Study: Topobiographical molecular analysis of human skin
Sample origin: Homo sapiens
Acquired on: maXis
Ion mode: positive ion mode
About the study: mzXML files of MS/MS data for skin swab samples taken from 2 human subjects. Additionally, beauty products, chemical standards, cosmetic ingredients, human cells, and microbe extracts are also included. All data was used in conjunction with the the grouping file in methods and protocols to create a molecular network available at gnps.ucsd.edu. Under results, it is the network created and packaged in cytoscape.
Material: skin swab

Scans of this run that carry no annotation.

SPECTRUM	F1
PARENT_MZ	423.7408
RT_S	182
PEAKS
'133.086' '14'
'167.068' '23'
'205.087' '12'
'221.142' '16'
'261.131' '10'
'265.106' '13'
'267.111' '11'
'318.167' '15'
'323.680' '10'
'332.101' '13'
'347.167' '11'
'393.212' '11'
'404.230' '24'
'404.734' '29'
'405.226' '11'
'412.747' '35'
'413.250' '33'
'413.750' '20'
'415.221' '100'
'415.727' '24'
'421.253' '11'
'423.740' '42'

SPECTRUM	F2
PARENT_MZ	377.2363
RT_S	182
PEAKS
'133.087' '17'
'177.090' '6'
'193.085' '5'
'208.099' '5'
'221.118' '7'
'230.112' '9'
'248.136' '11'
'252.126' '9'
'296.154' '6'
'305.157' '6'
'347.166' '6'
'360.205' '77'
'360.705' '22'
'361.214' '6'
'362.218' '12'
'362.723' '6'
'368.719' '49'
'369.219' '14'
'369.720' '8'
'370.736' '8'
'371.197' '100'
'371.699' '22'

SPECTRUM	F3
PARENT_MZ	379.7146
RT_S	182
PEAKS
'133.084' '19'
'219.120' '4'
'230.112' '4'
'241.136' '4'
'248.138' '12'
'252.126' '6'
'263.147' '6'
'274.139' '5'
'285.164' '4'
'349.183' '5'
'360.205' '29'
'360.706' '18'
'362.222' '5'
'362.723' '4'
'368.718' '21'
'369.219' '11'
'370.732' '8'
'371.196' '100'
'371.698' '35'
'372.200' '13'
'373.213' '9'
'377.736' '4'

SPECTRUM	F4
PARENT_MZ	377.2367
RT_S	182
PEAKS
'133.085' '12'
'171.103' '5'
'186.084' '5'
'189.109' '6'
'193.084' '7'
'248.138' '17'
'261.134' '4'
'274.136' '8'
'285.155' '4'
'296.149' '7'
'318.167' '5'
'360.205' '56'
'360.709' '19'
'361.205' '11'
'362.219' '15'
'368.719' '53'
'369.220' '21'
'369.720' '13'
'370.732' '5'
'371.197' '100'
'371.698' '30'
'372.197' '10'

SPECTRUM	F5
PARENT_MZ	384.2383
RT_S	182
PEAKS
'131.071' '6'
'133.085' '27'
'166.093' '7'
'177.110' '27'
'188.106' '6'
'197.108' '6'
'199.124' '12'
'210.115' '6'
'219.121' '12'
'221.137' '19'
'222.142' '6'
'241.135' '11'
'243.152' '9'
'263.146' '8'
'265.163' '11'
'285.158' '8'
'340.710' '7'
'371.234' '6'
'373.212' '11'
'373.711' '12'
'382.188' '100'
'382.688' '41'

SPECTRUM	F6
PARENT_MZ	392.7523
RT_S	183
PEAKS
'102.066' '20'
'133.084' '57'
'144.076' '16'
'167.067' '20'
'177.110' '54'
'188.102' '26'
'210.116' '21'
'221.138' '31'
'230.151' '16'
'232.129' '17'
'243.148' '19'
'274.139' '21'
'285.152' '16'
'382.218' '100'
'382.720' '35'
'384.234' '59'
'384.737' '30'
'385.245' '16'
'390.733' '21'
'391.194' '17'
'391.234' '18'
'392.748' '62'

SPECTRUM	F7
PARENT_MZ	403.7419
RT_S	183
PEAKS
'133.085' '41'
'177.111' '18'
'217.084' '13'
'219.122' '9'
'255.143' '11'
'263.147' '9'
'272.149' '13'
'315.085' '9'
'349.185' '9'
'382.215' '9'
'383.148' '13'
'384.239' '31'
'384.740' '13'
'392.746' '22'
'393.209' '78'
'393.711' '34'
'394.209' '13'
'395.226' '100'
'395.728' '29'
'401.163' '32'
'401.724' '20'
'402.213' '9'

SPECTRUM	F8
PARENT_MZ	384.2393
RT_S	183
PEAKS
'111.043' '26'
'133.085' '94'
'144.075' '33'
'155.098' '56'
'177.110' '100'
'199.125' '51'
'219.119' '48'
'221.136' '51'
'241.134' '33'
'243.149' '34'
'263.148' '49'
'265.161' '31'
'285.162' '28'
'327.199' '25'
'373.213' '85'
'373.713' '54'
'374.210' '28'
'381.721' '36'
'382.191' '54'
'382.218' '83'
'382.690' '49'
'382.717' '61'

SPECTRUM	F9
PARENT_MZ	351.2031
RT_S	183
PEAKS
'133.085' '41'
'134.085' '7'
'144.076' '22'
'166.090' '15'
'177.111' '24'
'188.099' '25'
'199.121' '22'
'210.114' '16'
'221.137' '30'
'232.128' '22'
'243.149' '20'
'276.152' '15'
'296.187' '11'
'296.680' '8'
'309.195' '10'
'340.208' '100'
'340.708' '35'
'341.210' '15'
'348.723' '23'
'349.158' '10'
'349.214' '9'
'351.199' '57'

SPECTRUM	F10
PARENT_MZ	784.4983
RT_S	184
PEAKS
'129.098' '6'
'133.083' '9'
'177.108' '11'
'221.139' '10'
'235.085' '6'
'255.030' '7'
'265.136' '7'
'265.160' '9'
'304.181' '7'
'576.202' '8'
'679.420' '7'
'725.446' '7'
'763.424' '13'
'764.436' '19'
'765.433' '7'
'767.465' '22'
'769.508' '8'
'780.457' '32'
'781.462' '52'
'782.297' '7'
'782.465' '27'
'784.491' '100'

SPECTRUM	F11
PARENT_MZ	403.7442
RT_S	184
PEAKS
'133.084' '30'
'166.089' '19'
'177.110' '30'
'197.107' '18'
'219.120' '26'
'232.126' '16'
'241.136' '19'
'263.150' '21'
'272.149' '17'
'307.170' '19'
'384.232' '28'
'392.242' '17'
'393.210' '99'
'393.713' '83'
'394.216' '19'
'395.226' '100'
'395.728' '34'
'396.228' '19'
'401.160' '22'
'401.188' '37'
'401.718' '21'
'403.742' '25'

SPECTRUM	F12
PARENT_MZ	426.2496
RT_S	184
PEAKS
'111.044' '14'
'133.085' '32'
'177.112' '34'
'185.110' '12'
'219.121' '27'
'221.139' '22'
'241.136' '17'
'261.129' '24'
'263.147' '24'
'265.146' '22'
'285.160' '23'
'307.176' '16'
'329.186' '25'
'371.228' '14'
'406.187' '14'
'415.223' '100'
'415.726' '58'
'416.223' '30'
'423.205' '13'
'423.735' '37'
'424.235' '30'
'424.734' '16'

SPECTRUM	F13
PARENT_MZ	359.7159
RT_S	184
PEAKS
'133.085' '34'
'155.101' '10'
'163.073' '36'
'177.112' '29'
'188.105' '9'
'199.125' '26'
'210.115' '13'
'221.133' '19'
'232.127' '10'
'243.150' '22'
'254.140' '11'
'265.164' '11'
'307.177' '13'
'340.207' '70'
'340.709' '26'
'341.211' '16'
'343.148' '9'
'348.723' '13'
'349.222' '14'
'351.198' '100'
'351.698' '36'
'352.203' '16'

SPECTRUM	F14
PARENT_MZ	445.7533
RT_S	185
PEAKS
'111.040' '9'
'133.084' '13'
'197.110' '9'
'263.154' '8'
'349.186' '10'
'382.223' '8'
'391.186' '7'
'393.209' '9'
'426.245' '33'
'426.746' '26'
'434.756' '44'
'435.215' '7'
'435.258' '31'
'435.759' '38'
'437.237' '100'
'437.285' '11'
'437.738' '62'
'438.228' '8'
'443.272' '25'
'443.774' '12'
'444.192' '8'
'445.751' '50'

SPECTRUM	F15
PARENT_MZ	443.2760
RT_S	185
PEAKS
'122.068' '6'
'133.084' '13'
'167.069' '14'
'204.076' '7'
'296.154' '9'
'318.167' '6'
'324.110' '6'
'375.207' '6'
'404.236' '7'
'405.191' '11'
'426.245' '32'
'426.746' '25'
'427.253' '10'
'434.758' '76'
'435.261' '27'
'435.762' '24'
'437.236' '100'
'437.737' '41'
'438.232' '7'
'441.199' '7'
'441.247' '10'
'443.271' '42'

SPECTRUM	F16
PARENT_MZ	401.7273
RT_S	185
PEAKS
'133.084' '17'
'177.110' '10'
'211.094' '6'
'221.136' '6'
'241.136' '5'
'252.125' '9'
'263.149' '5'
'274.139' '7'
'296.151' '5'
'382.220' '17'
'382.720' '21'
'384.235' '11'
'390.732' '24'
'391.235' '18'
'392.747' '9'
'393.209' '100'
'393.711' '31'
'394.214' '13'
'395.226' '19'
'395.725' '6'
'399.744' '5'
'401.724' '17'

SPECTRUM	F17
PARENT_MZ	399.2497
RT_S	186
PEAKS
'133.085' '10'
'177.111' '5'
'230.111' '5'
'241.136' '3'
'252.125' '5'
'274.137' '7'
'296.151' '4'
'305.152' '3'
'318.166' '3'
'382.218' '48'
'382.719' '23'
'383.222' '3'
'384.236' '3'
'390.732' '59'
'391.231' '20'
'391.733' '9'
'392.233' '3'
'392.747' '5'
'393.210' '100'
'393.711' '29'
'394.213' '10'
'399.246' '11'

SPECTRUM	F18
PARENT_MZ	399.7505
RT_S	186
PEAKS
'133.084' '12'
'230.114' '3'
'241.130' '3'
'252.125' '4'
'274.139' '7'
'287.149' '4'
'305.157' '4'
'347.165' '5'
'349.183' '3'
'375.205' '4'
'382.219' '33'
'382.720' '13'
'383.221' '6'
'384.231' '4'
'390.732' '45'
'391.231' '23'
'391.735' '7'
'392.748' '5'
'393.208' '100'
'393.711' '31'
'394.210' '10'
'399.745' '5'

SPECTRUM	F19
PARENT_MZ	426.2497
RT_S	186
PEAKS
'95.050' '19'
'111.044' '25'
'125.058' '32'
'133.084' '52'
'167.072' '19'
'177.112' '24'
'219.123' '25'
'221.136' '23'
'241.134' '22'
'265.168' '19'
'305.163' '20'
'329.184' '23'
'351.201' '21'
'382.213' '20'
'415.222' '90'
'415.725' '100'
'416.225' '47'
'417.237' '28'
'418.235' '20'
'423.201' '35'
'423.742' '53'
'424.236' '42'

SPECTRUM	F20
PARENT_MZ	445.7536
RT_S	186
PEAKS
'133.085' '29'
'177.111' '17'
'208.100' '7'
'221.141' '10'
'252.127' '9'
'283.158' '8'
'375.200' '10'
'393.209' '10'
'419.227' '8'
'420.754' '8'
'426.247' '29'
'426.750' '11'
'434.757' '47'
'435.220' '11'
'435.263' '14'
'435.762' '17'
'437.234' '100'
'437.736' '27'
'438.239' '19'
'443.191' '7'
'443.271' '9'
'445.751' '70'

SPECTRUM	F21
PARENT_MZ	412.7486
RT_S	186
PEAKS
'133.083' '62'
'134.086' '17'
'177.112' '24'
'219.119' '20'
'221.133' '17'
'252.128' '17'
'261.132' '16'
'274.138' '24'
'285.164' '28'
'296.150' '27'
'318.164' '18'
'362.210' '16'
'392.190' '29'
'392.680' '16'
'402.195' '19'
'404.228' '85'
'404.736' '61'
'405.230' '17'
'406.247' '45'
'410.221' '22'
'411.175' '18'
'412.747' '100'

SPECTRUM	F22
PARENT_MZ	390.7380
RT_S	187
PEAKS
'99.044' '7'
'122.062' '7'
'133.085' '27'
'177.110' '19'
'219.120' '10'
'221.139' '10'
'222.145' '8'
'239.144' '12'
'241.137' '10'
'243.150' '12'
'252.124' '11'
'265.160' '11'
'274.136' '11'
'285.161' '21'
'296.153' '13'
'382.219' '100'
'382.721' '30'
'383.221' '12'
'384.234' '27'
'384.736' '12'
'385.236' '8'
'389.191' '7'

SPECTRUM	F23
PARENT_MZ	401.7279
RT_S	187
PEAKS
'133.085' '19'
'177.110' '13'
'210.116' '9'
'241.134' '14'
'263.149' '11'
'329.191' '11'
'382.217' '18'
'382.724' '11'
'383.221' '10'
'384.233' '22'
'384.730' '13'
'390.732' '26'
'391.235' '15'
'391.735' '20'
'392.749' '24'
'393.209' '100'
'393.248' '12'
'393.711' '33'
'394.208' '10'
'395.223' '32'
'395.729' '13'
'401.722' '24'

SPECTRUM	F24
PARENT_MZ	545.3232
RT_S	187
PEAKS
'133.085' '22'
'155.071' '25'
'177.109' '35'
'181.048' '79'
'185.081' '26'
'195.120' '14'
'250.140' '19'
'325.088' '17'
'331.172' '16'
'337.095' '15'
'343.098' '58'
'344.104' '15'
'437.231' '16'
'501.297' '17'
'527.173' '38'
'534.292' '100'
'534.798' '21'
'535.296' '14'
'535.790' '15'
'542.272' '31'
'542.802' '46'
'543.303' '17'

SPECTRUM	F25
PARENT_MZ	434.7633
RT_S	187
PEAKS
'124.079' '18'
'133.085' '40'
'177.111' '30'
'197.115' '19'
'241.133' '25'
'243.123' '18'
'263.095' '20'
'263.150' '30'
'285.162' '34'
'351.197' '25'
'381.197' '20'
'393.207' '32'
'401.191' '22'
'404.230' '22'
'415.201' '19'
'415.253' '17'
'425.223' '29'
'426.243' '100'
'426.740' '40'
'432.180' '21'
'432.726' '17'
'433.203' '26'

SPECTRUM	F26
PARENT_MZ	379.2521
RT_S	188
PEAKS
'133.084' '14'
'166.090' '5'
'177.110' '15'
'188.102' '11'
'199.123' '4'
'210.113' '11'
'221.138' '6'
'232.127' '11'
'243.149' '6'
'254.138' '6'
'276.154' '6'
'309.192' '5'
'362.220' '66'
'362.722' '21'
'363.220' '7'
'370.734' '67'
'371.194' '4'
'371.235' '27'
'371.733' '6'
'373.212' '100'
'373.715' '39'
'374.215' '8'

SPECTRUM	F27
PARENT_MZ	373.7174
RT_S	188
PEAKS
'102.066' '57'
'113.054' '33'
'124.079' '21'
'133.086' '99'
'144.072' '40'
'166.089' '44'
'177.110' '65'
'178.114' '29'
'188.103' '49'
'199.129' '40'
'210.116' '52'
'211.167' '52'
'232.129' '86'
'298.164' '23'
'340.215' '22'
'351.187' '23'
'353.203' '29'
'362.217' '33'
'362.720' '100'
'363.228' '44'
'365.901' '23'
'371.238' '45'

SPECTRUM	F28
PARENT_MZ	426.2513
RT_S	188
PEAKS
'99.045' '15'
'133.086' '36'
'177.109' '18'
'217.106' '14'
'219.122' '21'
'241.135' '19'
'263.148' '16'
'274.141' '15'
'285.159' '21'
'307.176' '18'
'340.182' '15'
'349.179' '13'
'406.747' '16'
'414.754' '20'
'415.223' '100'
'415.725' '72'
'416.223' '29'
'417.238' '47'
'417.740' '39'
'423.206' '13'
'423.733' '33'
'424.231' '14'

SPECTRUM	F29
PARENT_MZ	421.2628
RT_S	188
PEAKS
'99.043' '7'
'133.083' '7'
'173.081' '7'
'252.128' '7'
'274.134' '7'
'285.159' '8'
'349.180' '10'
'391.190' '7'
'393.212' '12'
'397.116' '8'
'404.233' '50'
'404.731' '28'
'405.235' '12'
'406.747' '12'
'412.745' '93'
'413.248' '39'
'413.746' '20'
'414.761' '31'
'415.222' '100'
'415.726' '43'
'416.220' '20'
'421.260' '25'

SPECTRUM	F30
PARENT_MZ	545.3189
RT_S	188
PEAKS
'91.046' '10'
'133.083' '8'
'153.054' '8'
'181.048' '31'
'185.081' '11'
'199.058' '12'
'261.131' '8'
'325.094' '8'
'343.101' '12'
'344.106' '8'
'501.287' '12'
'510.007' '8'
'527.176' '10'
'534.294' '25'
'534.794' '22'
'535.293' '9'
'536.303' '9'
'542.271' '7'
'542.803' '29'
'543.306' '38'
'543.807' '10'
'545.311' '100'

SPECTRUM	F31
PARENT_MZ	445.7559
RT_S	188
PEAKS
'133.084' '26'
'166.089' '10'
'217.106' '10'
'241.133' '10'
'252.125' '12'
'263.145' '14'
'265.168' '10'
'285.162' '30'
'384.208' '10'
'391.193' '13'
'393.209' '13'
'419.225' '10'
'426.239' '32'
'426.744' '10'
'434.755' '39'
'435.210' '12'
'435.257' '33'
'435.759' '38'
'437.236' '100'
'437.740' '48'
'438.234' '26'
'443.271' '35'

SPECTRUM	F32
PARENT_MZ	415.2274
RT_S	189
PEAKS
'133.085' '34'
'177.110' '13'
'219.122' '8'
'221.138' '5'
'230.114' '16'
'241.135' '8'
'252.124' '10'
'263.145' '11'
'265.165' '5'
'285.163' '9'
'303.138' '5'
'349.179' '7'
'371.196' '6'
'393.210' '11'
'404.231' '52'
'404.733' '34'
'405.234' '10'
'406.244' '11'
'406.750' '5'
'412.744' '29'
'413.246' '23'
'415.222' '100'

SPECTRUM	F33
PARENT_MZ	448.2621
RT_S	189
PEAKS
'133.085' '63'
'177.113' '41'
'178.115' '20'
'195.123' '22'
'210.119' '22'
'221.141' '31'
'239.147' '21'
'241.132' '23'
'263.148' '47'
'285.164' '57'
'307.174' '32'
'307.674' '20'
'327.206' '21'
'391.190' '23'
'426.243' '22'
'437.235' '93'
'437.741' '100'
'438.244' '47'
'438.735' '22'
'445.227' '31'
'445.748' '46'
'446.249' '56'

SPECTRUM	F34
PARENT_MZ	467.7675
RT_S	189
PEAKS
'133.086' '10'
'175.099' '9'
'181.047' '9'
'318.163' '9'
'331.168' '8'
'347.164' '9'
'349.182' '7'
'371.211' '8'
'437.239' '16'
'448.261' '11'
'448.760' '29'
'451.266' '7'
'456.771' '57'
'457.272' '37'
'457.775' '18'
'459.251' '64'
'459.750' '48'
'460.252' '10'
'460.763' '8'
'465.284' '44'
'465.787' '26'
'467.761' '100'

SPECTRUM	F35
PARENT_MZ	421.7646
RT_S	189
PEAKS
'99.044' '6'
'111.043' '6'
'133.085' '11'
'177.111' '6'
'230.111' '5'
'252.126' '6'
'274.143' '4'
'296.151' '5'
'305.156' '7'
'318.161' '6'
'393.210' '6'
'404.232' '31'
'404.734' '13'
'405.231' '6'
'412.744' '69'
'413.245' '26'
'413.747' '6'
'414.760' '12'
'415.223' '100'
'415.725' '46'
'416.224' '11'
'419.224' '6'

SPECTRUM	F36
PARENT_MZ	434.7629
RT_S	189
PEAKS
'133.084' '38'
'155.064' '15'
'177.112' '23'
'197.110' '14'
'261.135' '17'
'263.149' '11'
'283.100' '12'
'285.167' '29'
'315.689' '11'
'318.165' '18'
'340.660' '11'
'349.185' '12'
'403.710' '20'
'404.230' '20'
'414.198' '35'
'425.734' '12'
'426.245' '100'
'426.746' '69'
'427.253' '27'
'433.195' '18'
'433.236' '20'
'434.757' '96'

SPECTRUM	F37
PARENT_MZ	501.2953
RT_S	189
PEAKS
'111.044' '17'
'133.086' '46'
'151.096' '20'
'177.111' '31'
'199.097' '31'
'206.117' '30'
'233.080' '27'
'239.143' '23'
'239.169' '17'
'250.136' '18'
'291.130' '23'
'351.212' '17'
'360.197' '23'
'382.215' '20'
'404.726' '23'
'442.181' '24'
'457.261' '27'
'478.214' '30'
'490.266' '25'
'490.763' '21'
'498.789' '25'
'499.191' '100'

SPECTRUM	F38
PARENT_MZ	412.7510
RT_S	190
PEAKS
'129.053' '7'
'133.085' '49'
'155.072' '8'
'177.111' '18'
'199.127' '9'
'219.123' '8'
'252.122' '9'
'265.159' '9'
'274.141' '9'
'285.162' '13'
'307.178' '15'
'309.187' '7'
'315.680' '9'
'360.203' '11'
'363.145' '8'
'382.211' '7'
'393.213' '7'
'404.232' '100'
'404.735' '36'
'405.240' '10'
'406.248' '23'
'412.745' '39'

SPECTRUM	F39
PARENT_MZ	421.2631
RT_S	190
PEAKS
'111.044' '6'
'133.085' '9'
'177.114' '10'
'252.129' '8'
'318.160' '7'
'349.185' '12'
'391.185' '7'
'393.200' '7'
'401.171' '6'
'404.230' '37'
'404.732' '10'
'405.228' '10'
'406.245' '13'
'412.743' '47'
'413.246' '23'
'413.743' '8'
'414.762' '29'
'415.222' '100'
'415.724' '28'
'416.225' '9'
'419.223' '6'
'421.263' '17'

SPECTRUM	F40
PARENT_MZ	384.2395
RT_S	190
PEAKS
'102.070' '8'
'131.072' '6'
'133.085' '100'
'134.091' '7'
'146.094' '7'
'155.097' '28'
'177.112' '85'
'178.113' '15'
'199.125' '56'
'219.118' '9'
'221.136' '64'
'239.147' '6'
'243.151' '36'
'263.150' '8'
'265.163' '16'
'283.174' '11'
'287.173' '7'
'340.209' '9'
'362.222' '10'
'371.222' '11'
'382.218' '8'
'384.234' '63'

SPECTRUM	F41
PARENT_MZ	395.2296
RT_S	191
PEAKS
'133.084' '100'
'144.075' '22'
'155.098' '10'
'166.089' '29'
'177.111' '38'
'188.104' '35'
'199.124' '18'
'210.116' '27'
'221.137' '25'
'232.130' '21'
'243.150' '21'
'254.141' '25'
'265.163' '12'
'276.155' '17'
'298.166' '11'
'384.234' '94'
'384.735' '49'
'385.239' '16'
'392.747' '54'
'393.208' '13'
'393.248' '28'
'395.226' '89'

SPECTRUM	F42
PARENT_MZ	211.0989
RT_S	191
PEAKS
'99.045' '4'
'105.032' '21'
'106.035' '8'
'109.064' '3'
'113.063' '3'
'119.083' '3'
'149.059' '100'
'150.063' '10'
'151.069' '4'
'183.042' '3'
'184.120' '3'
'191.105' '3'
'193.119' '3'
'199.012' '3'
'209.152' '3'

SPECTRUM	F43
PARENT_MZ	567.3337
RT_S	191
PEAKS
'111.043' '5'
'133.084' '13'
'177.109' '4'
'199.097' '4'
'217.101' '4'
'239.146' '6'
'261.128' '7'
'305.156' '9'
'349.182' '4'
'393.208' '5'
'426.255' '4'
'437.235' '6'
'525.274' '5'
'545.314' '4'
'556.306' '21'
'556.811' '16'
'557.311' '6'
'564.287' '5'
'564.817' '33'
'565.320' '22'
'565.821' '14'
'567.326' '100'

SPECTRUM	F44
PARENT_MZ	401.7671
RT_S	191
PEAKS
'133.084' '19'
'166.087' '5'
'177.108' '12'
'183.077' '6'
'188.101' '8'
'221.138' '7'
'232.128' '9'
'243.150' '5'
'254.139' '10'
'265.162' '8'
'276.156' '6'
'309.685' '6'
'384.232' '35'
'384.737' '18'
'385.241' '6'
'392.747' '68'
'393.247' '22'
'393.748' '9'
'395.225' '100'
'395.728' '37'
'396.227' '9'
'399.198' '5'

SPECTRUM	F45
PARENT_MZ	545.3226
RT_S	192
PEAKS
'133.085' '25'
'181.048' '30'
'233.076' '15'
'239.151' '10'
'287.146' '14'
'305.155' '11'
'325.088' '10'
'337.103' '37'
'338.108' '12'
'343.099' '26'
'349.185' '13'
'393.212' '15'
'437.233' '13'
'527.175' '18'
'534.294' '100'
'534.797' '60'
'535.296' '21'
'535.798' '20'
'542.276' '39'
'542.806' '88'
'543.308' '78'
'543.809' '28'

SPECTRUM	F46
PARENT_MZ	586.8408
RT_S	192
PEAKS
'133.085' '48'
'177.111' '30'
'181.047' '14'
'217.103' '21'
'239.149' '26'
'305.154' '20'
'349.179' '22'
'393.203' '20'
'437.233' '17'
'545.829' '16'
'567.326' '29'
'567.831' '26'
'575.842' '95'
'576.347' '32'
'576.842' '26'
'577.343' '24'
'578.318' '94'
'578.823' '98'
'579.320' '23'
'580.330' '19'
'584.357' '87'
'584.857' '100'

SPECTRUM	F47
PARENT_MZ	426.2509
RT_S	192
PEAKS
'133.085' '45'
'155.100' '11'
'177.111' '19'
'199.123' '13'
'219.121' '17'
'221.138' '16'
'241.135' '22'
'263.147' '35'
'265.163' '8'
'285.161' '15'
'305.159' '10'
'307.174' '9'
'307.675' '9'
'329.188' '8'
'404.224' '8'
'406.243' '11'
'406.742' '10'
'415.260' '8'
'417.238' '40'
'417.736' '16'
'418.247' '9'
'426.246' '100'

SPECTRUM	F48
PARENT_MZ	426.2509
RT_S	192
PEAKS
'99.043' '7'
'133.085' '51'
'134.089' '6'
'155.069' '6'
'177.111' '30'
'195.121' '6'
'199.125' '8'
'219.121' '13'
'221.138' '25'
'241.135' '20'
'243.149' '9'
'263.148' '30'
'283.175' '8'
'285.161' '23'
'305.156' '7'
'307.174' '22'
'307.674' '9'
'329.189' '10'
'404.229' '7'
'417.237' '24'
'417.739' '10'
'426.246' '100'

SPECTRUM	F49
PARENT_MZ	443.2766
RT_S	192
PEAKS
'99.042' '5'
'133.084' '7'
'177.111' '6'
'233.077' '40'
'234.080' '5'
'274.137' '5'
'296.153' '6'
'349.179' '6'
'375.198' '5'
'393.210' '6'
'426.247' '28'
'426.747' '15'
'427.247' '5'
'428.261' '5'
'434.758' '83'
'435.259' '31'
'435.759' '7'
'436.772' '11'
'437.235' '100'
'437.738' '32'
'438.241' '12'
'443.270' '30'

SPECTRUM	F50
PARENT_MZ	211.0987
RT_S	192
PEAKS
'99.047' '4'
'105.033' '57'
'106.036' '9'
'109.100' '4'
'110.012' '5'
'121.101' '5'
'128.064' '4'
'135.078' '4'
'136.078' '5'
'149.019' '5'
'149.059' '100'
'150.062' '21'
'150.098' '4'
'159.092' '5'
'163.031' '5'
'164.038' '5'
'165.152' '5'
'167.141' '5'
'177.091' '5'
'184.117' '4'
'191.066' '5'
'195.100' '7'

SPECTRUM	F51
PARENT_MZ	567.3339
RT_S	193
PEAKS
'133.086' '21'
'177.111' '12'
'221.141' '11'
'239.144' '11'
'284.174' '11'
'305.159' '10'
'331.177' '14'
'349.184' '19'
'371.230' '9'
'375.200' '9'
'393.206' '12'
'437.228' '10'
'492.286' '9'
'523.300' '11'
'536.320' '12'
'556.307' '61'
'556.808' '27'
'557.312' '23'
'564.292' '25'
'564.817' '100'
'565.321' '66'
'565.820' '22'

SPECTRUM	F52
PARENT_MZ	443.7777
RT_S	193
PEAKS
'133.085' '9'
'134.088' '5'
'177.112' '6'
'221.137' '7'
'233.077' '59'
'234.080' '6'
'241.135' '5'
'315.687' '5'
'349.181' '6'
'375.200' '5'
'393.207' '6'
'415.222' '4'
'426.245' '31'
'426.747' '12'
'427.245' '10'
'434.758' '87'
'435.259' '40'
'435.763' '9'
'436.775' '13'
'437.236' '100'
'437.738' '42'
'438.239' '19'

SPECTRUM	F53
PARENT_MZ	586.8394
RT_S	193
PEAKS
'133.085' '14'
'137.059' '5'
'155.069' '6'
'199.098' '6'
'283.171' '7'
'331.173' '5'
'349.183' '6'
'393.205' '7'
'437.233' '8'
'481.263' '9'
'567.330' '10'
'567.831' '8'
'575.842' '36'
'576.346' '14'
'576.842' '10'
'578.321' '39'
'578.823' '24'
'579.326' '6'
'579.817' '5'
'584.352' '27'
'584.855' '26'
'586.832' '100'

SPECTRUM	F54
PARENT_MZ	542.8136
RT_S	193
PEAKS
'133.085' '19'
'181.048' '38'
'185.079' '16'
'243.115' '12'
'261.130' '10'
'327.123' '10'
'337.101' '11'
'343.103' '35'
'393.212' '13'
'437.237' '23'
'481.259' '12'
'523.300' '21'
'523.805' '18'
'524.304' '13'
'531.815' '45'
'532.317' '30'
'534.293' '100'
'534.794' '23'
'535.303' '13'
'540.329' '16'
'540.830' '15'
'542.807' '70'

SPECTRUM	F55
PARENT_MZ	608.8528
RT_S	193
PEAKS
'111.043' '6'
'133.085' '16'
'177.111' '4'
'239.148' '4'
'261.128' '4'
'287.152' '5'
'329.159' '3'
'349.181' '4'
'393.206' '4'
'437.236' '7'
'589.340' '11'
'597.857' '41'
'598.355' '11'
'598.858' '7'
'600.331' '37'
'600.836' '21'
'601.335' '8'
'601.842' '3'
'602.335' '4'
'606.369' '36'
'606.868' '20'
'608.845' '100'

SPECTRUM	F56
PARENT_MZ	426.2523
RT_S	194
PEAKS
'133.085' '29'
'166.088' '10'
'177.111' '24'
'188.102' '14'
'199.122' '9'
'221.136' '12'
'241.131' '9'
'243.150' '8'
'254.140' '10'
'263.149' '10'
'276.156' '10'
'285.159' '11'
'406.245' '10'
'406.749' '20'
'414.762' '32'
'415.225' '10'
'415.259' '16'
'415.719' '8'
'415.762' '13'
'417.237' '100'
'417.741' '47'
'418.239' '16'

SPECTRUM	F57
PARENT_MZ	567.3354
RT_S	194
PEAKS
'133.085' '25'
'155.067' '11'
'177.112' '11'
'181.048' '14'
'239.146' '15'
'305.156' '8'
'331.176' '13'
'349.183' '15'
'350.184' '8'
'375.203' '8'
'393.209' '12'
'437.231' '11'
'470.774' '8'
'481.262' '16'
'545.817' '8'
'556.307' '96'
'556.809' '59'
'557.311' '19'
'564.288' '37'
'564.817' '100'
'565.320' '71'
'565.819' '19'

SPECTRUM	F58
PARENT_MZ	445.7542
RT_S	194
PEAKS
'133.085' '24'
'134.088' '10'
'177.111' '21'
'233.077' '100'
'234.079' '20'
'241.137' '12'
'263.146' '13'
'307.175' '14'
'329.189' '12'
'349.187' '11'
'393.208' '13'
'426.243' '19'
'426.747' '14'
'428.263' '10'
'434.760' '27'
'435.261' '16'
'436.774' '19'
'437.237' '73'
'437.735' '25'
'439.250' '28'
'439.755' '22'
'445.749' '23'

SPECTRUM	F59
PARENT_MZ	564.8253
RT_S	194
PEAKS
'111.044' '10'
'133.086' '32'
'177.111' '12'
'221.137' '8'
'261.126' '11'
'375.197' '11'
'393.212' '8'
'437.236' '10'
'470.280' '11'
'523.297' '8'
'542.276' '8'
'545.318' '20'
'545.816' '11'
'553.830' '73'
'554.327' '29'
'554.833' '13'
'556.308' '100'
'556.808' '43'
'557.305' '14'
'562.343' '49'
'562.847' '34'
'564.819' '94'

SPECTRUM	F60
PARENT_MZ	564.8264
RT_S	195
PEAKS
'111.043' '9'
'133.085' '18'
'155.069' '7'
'177.108' '8'
'181.051' '12'
'217.106' '10'
'305.156' '9'
'327.197' '6'
'343.105' '6'
'349.184' '7'
'393.207' '11'
'545.317' '13'
'545.822' '6'
'553.832' '42'
'554.332' '38'
'554.833' '7'
'556.308' '55'
'556.810' '34'
'557.314' '15'
'562.342' '30'
'562.844' '16'
'564.819' '100'

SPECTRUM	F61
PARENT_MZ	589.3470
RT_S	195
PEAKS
'111.043' '11'
'133.085' '51'
'155.070' '11'
'177.111' '25'
'195.122' '13'
'283.173' '9'
'287.151' '19'
'349.186' '14'
'375.201' '11'
'393.204' '9'
'437.235' '23'
'481.267' '10'
'525.286' '11'
'567.321' '13'
'578.322' '78'
'578.821' '31'
'579.322' '17'
'579.830' '12'
'586.303' '34'
'586.833' '64'
'587.333' '100'
'587.835' '37'

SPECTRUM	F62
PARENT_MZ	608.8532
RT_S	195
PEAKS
'133.084' '15'
'134.089' '6'
'177.110' '8'
'261.129' '8'
'287.144' '8'
'305.156' '13'
'349.176' '8'
'393.206' '8'
'437.231' '11'
'481.259' '6'
'586.812' '6'
'589.843' '8'
'597.858' '26'
'598.359' '22'
'598.849' '9'
'598.855' '8'
'600.336' '31'
'600.836' '19'
'601.332' '8'
'606.370' '33'
'606.870' '32'
'608.846' '100'

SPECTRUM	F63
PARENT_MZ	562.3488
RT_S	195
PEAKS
'111.043' '6'
'133.083' '26'
'195.125' '6'
'261.131' '9'
'305.151' '6'
'343.098' '6'
'349.184' '10'
'351.170' '6'
'393.211' '10'
'437.234' '17'
'481.266' '9'
'521.248' '8'
'545.313' '10'
'545.814' '13'
'553.829' '62'
'554.332' '33'
'554.831' '18'
'556.307' '65'
'556.808' '37'
'557.313' '10'
'557.815' '7'
'562.344' '100'
